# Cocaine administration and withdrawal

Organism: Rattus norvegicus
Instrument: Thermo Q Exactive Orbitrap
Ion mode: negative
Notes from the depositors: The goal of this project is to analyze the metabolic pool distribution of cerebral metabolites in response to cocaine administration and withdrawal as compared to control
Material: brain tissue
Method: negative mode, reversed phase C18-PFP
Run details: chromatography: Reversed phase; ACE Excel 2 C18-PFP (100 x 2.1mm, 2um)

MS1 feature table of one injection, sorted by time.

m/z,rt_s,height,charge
568.0,341,1.1e5,1
818.2,343,4.5e4,-
645.7,343,7.0e4,-
861.1,343,3.9e4,-
297.3,344,1.9e5,1
583.9,344,6.8e4,1
478.4,345,1.8e6,1
957.0,345,1.4e5,1
561.9,345,1.1e5,1
979.5,345,7.0e4,1
831.6,345,6.2e4,-
695.4,345,1.1e5,1
604.0,345,9.8e4,1
618.0,345,8.2e4,1
717.5,346,4.1e4,-
580.1,347,1.7e5,1
594.0,347,1.2e5,1
389.2,348,4.3e5,1
283.3,348,3.1e5,1
301.2,348,1.6e5,1
418.7,348,7.7e4,1
374.8,348,5.8e4,-
315.2,348,4.7e4,1
656.8,348,6.4e4,-
406.9,348,4.6e4,1
832.6,348,4.5e4,-
630.8,348,4.2e4,1
394.9,350,1.9e5,-
365.2,350,1.3e5,1
259.3,350,1.3e5,1
350.9,350,1.2e5,1
646.0,350,9.2e4,-
277.3,351,3.8e5,1
351.3,351,6.8e4,-
394.3,351,5.3e4,-
904.5,351,5.2e4,-
645.0,351,4.4e4,-
831.6,352,5.1e4,-
311.4,353,1.1e6,1
627.4,353,4.3e4,-
861.4,353,4.5e4,-
356.9,354,3.9e4,1
283.3,354,1.5e5,-
538.6,354,6.3e4,1
400.9,354,4.3e4,1
253.3,355,3.5e5,1
370.9,355,1.2e5,1
326.9,355,1.1e5,1
337.4,355,4.6e4,1
630.8,357,3.9e4,-
556.1,357,8.6e4,1
570.0,357,7.3e4,1
415.2,357,9.7e4,1
279.3,357,8.4e4,-
396.8,357,3.9e4,1
480.4,358,4.4e5,1
367.4,358,5.0e4,-
645.8,359,7.0e4,-
759.6,359,6.2e4,-
888.3,359,4.7e4,-
965.2,359,8.2e4,-
408.5,359,5.2e4,-
391.2,359,6.0e5,1
303.3,359,5.3e5,1
285.2,359,4.2e5,1
420.7,359,1.8e5,1
377.0,359,1.7e5,1
317.3,359,7.1e4,1
965.7,359,4.9e4,-
979.2,360,5.1e4,-
355.4,360,4.7e4,1
409.3,360,4.6e4,-
888.7,361,5.1e4,-
659.6,361,3.7e5,1
631.4,361,5.1e4,-
582.1,361,2.3e5,1
596.0,361,2.1e5,1
742.7,361,4.9e4,-
279.2,362,1.0e6,1
396.8,362,3.8e5,1
352.9,362,2.9e5,1
395.8,362,7.5e4,-
352.2,362,6.4e4,-
889.3,364,8.0e4,-
417.3,365,1.8e5,1
329.3,365,5.5e4,-
890.3,367,4.5e4,-
876.3,368,8.9e4,-
925.2,369,9.4e4,1
718.6,370,4.3e4,-
715.9,370,6.5e4,-
409.4,371,1.6e5,1
305.3,371,5.7e4,1
875.3,372,1.6e5,-
888.5,372,5.8e4,-
716.6,373,2.5e5,1
863.6,373,5.6e4,1
800.1,373,1.1e5,1
536.6,374,2.1e5,1
400.9,376,5.1e4,1
